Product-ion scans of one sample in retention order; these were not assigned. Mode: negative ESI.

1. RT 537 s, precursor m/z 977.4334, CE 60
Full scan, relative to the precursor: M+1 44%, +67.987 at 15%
# main peaks (10-100%)
112.986
# other peaks (0-10%)
68.996	84.991	86.986	180.973	439.820	487.344

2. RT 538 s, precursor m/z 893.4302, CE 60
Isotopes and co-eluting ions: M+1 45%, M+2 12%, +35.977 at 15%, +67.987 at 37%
# main peaks (10-100%)
78.959	96.970

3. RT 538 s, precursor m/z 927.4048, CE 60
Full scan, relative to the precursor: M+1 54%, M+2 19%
# main peaks (10-100%)
100.934	115.921	130.944
# other peaks (0-10%)
99.926

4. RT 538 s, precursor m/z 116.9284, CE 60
# main peaks (10-100%)
99.926	116.929
# other peaks (0-10%)
100.926

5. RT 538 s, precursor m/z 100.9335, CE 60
# main peaks (10-100%)
83.931	100.934

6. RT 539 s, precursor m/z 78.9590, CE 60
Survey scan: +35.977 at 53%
# main peaks (10-100%)
78.959
# other peaks (0-10%)
62.964

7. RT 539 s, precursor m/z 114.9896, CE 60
# main peaks (10-100%)
68.996	97.931
# other peaks (0-10%)
69.999	99.926	114.990

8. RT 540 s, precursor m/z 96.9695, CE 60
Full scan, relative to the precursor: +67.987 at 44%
# main peaks (10-100%)
78.959
# other peaks (0-10%)
96.970

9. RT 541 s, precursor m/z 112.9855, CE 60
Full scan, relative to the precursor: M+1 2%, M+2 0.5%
# main peaks (10-100%)
68.996
# other peaks (0-10%)
112.986

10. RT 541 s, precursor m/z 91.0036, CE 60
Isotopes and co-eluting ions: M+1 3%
# main peaks (10-100%)
74.107	75.303

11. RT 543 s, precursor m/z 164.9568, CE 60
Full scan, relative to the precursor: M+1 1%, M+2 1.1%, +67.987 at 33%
# main peaks (10-100%)
78.959	96.970

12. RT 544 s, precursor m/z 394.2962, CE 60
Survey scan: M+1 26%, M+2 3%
# main peaks (10-100%)
51.020	53.144	59.119	91.462	202.614	219.487	225.117	288.411	300.431

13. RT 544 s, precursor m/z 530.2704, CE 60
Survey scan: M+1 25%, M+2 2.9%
# main peaks (10-100%)
68.996	112.986

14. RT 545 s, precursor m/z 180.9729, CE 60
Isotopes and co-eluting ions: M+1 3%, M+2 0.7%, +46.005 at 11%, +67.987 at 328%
# main peaks (10-100%)
68.996	86.986	112.986
# other peaks (0-10%)
84.991

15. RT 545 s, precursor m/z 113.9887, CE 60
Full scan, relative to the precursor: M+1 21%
# main peaks (10-100%)
68.996	69.999
# other peaks (0-10%)
113.989

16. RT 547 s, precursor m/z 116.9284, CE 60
# main peaks (10-100%)
99.926	116.929
# other peaks (0-10%)
100.926

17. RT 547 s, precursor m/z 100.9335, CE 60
# main peaks (10-100%)
83.931	100.934
# other peaks (0-10%)
73.029

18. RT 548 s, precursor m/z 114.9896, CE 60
# main peaks (10-100%)
68.996	97.931
# other peaks (0-10%)
69.999	99.926	114.990

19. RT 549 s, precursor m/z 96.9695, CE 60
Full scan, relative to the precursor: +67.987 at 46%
# main peaks (10-100%)
78.959
# other peaks (0-10%)
96.970

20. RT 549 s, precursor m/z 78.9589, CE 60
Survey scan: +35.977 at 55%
# main peaks (10-100%)
78.959
# other peaks (0-10%)
62.964

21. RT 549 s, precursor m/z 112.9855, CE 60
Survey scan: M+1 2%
# main peaks (10-100%)
68.996
# other peaks (0-10%)
112.986

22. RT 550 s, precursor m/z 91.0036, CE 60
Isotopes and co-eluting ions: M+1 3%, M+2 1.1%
# main peaks (10-100%)
52.949	53.419	59.806	63.836	65.464	67.463

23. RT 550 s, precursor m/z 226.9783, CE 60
# main peaks (10-100%)
68.996	78.959	102.989	112.986	130.984	136.932	158.979	164.927	180.922
# other peaks (0-10%)
59.014	62.964	70.999	78.019	86.994	114.989	184.937	190.213	192.825

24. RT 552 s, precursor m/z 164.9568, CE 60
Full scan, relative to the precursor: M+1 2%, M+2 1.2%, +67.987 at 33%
# main peaks (10-100%)
78.959	96.970
# other peaks (0-10%)
136.932

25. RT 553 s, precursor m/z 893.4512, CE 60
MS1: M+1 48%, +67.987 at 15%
# main peaks (10-100%)
68.996	112.986
# other peaks (0-10%)
116.901	128.862

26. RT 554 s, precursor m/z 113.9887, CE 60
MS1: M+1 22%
# main peaks (10-100%)
68.996	69.999
# other peaks (0-10%)
97.931	113.989

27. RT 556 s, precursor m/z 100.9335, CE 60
# main peaks (10-100%)
83.931	100.934

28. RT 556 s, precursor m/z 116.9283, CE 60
# main peaks (10-100%)
99.926	116.929
# other peaks (0-10%)
100.926

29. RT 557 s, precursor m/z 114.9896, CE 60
# main peaks (10-100%)
68.996	97.931
# other peaks (0-10%)
69.999	99.926	114.990

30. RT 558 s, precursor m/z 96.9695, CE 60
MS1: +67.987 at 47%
# main peaks (10-100%)
78.959
# other peaks (0-10%)
96.970

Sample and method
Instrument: Thermo Q Exactive Orbitrap
Sample: method: negative mode; run type: pooled QC; chromatography: Reversed phase; ACQUITY UPLC BEH C18 (100 x 2.1mm,1.7um); material: Plant
Title: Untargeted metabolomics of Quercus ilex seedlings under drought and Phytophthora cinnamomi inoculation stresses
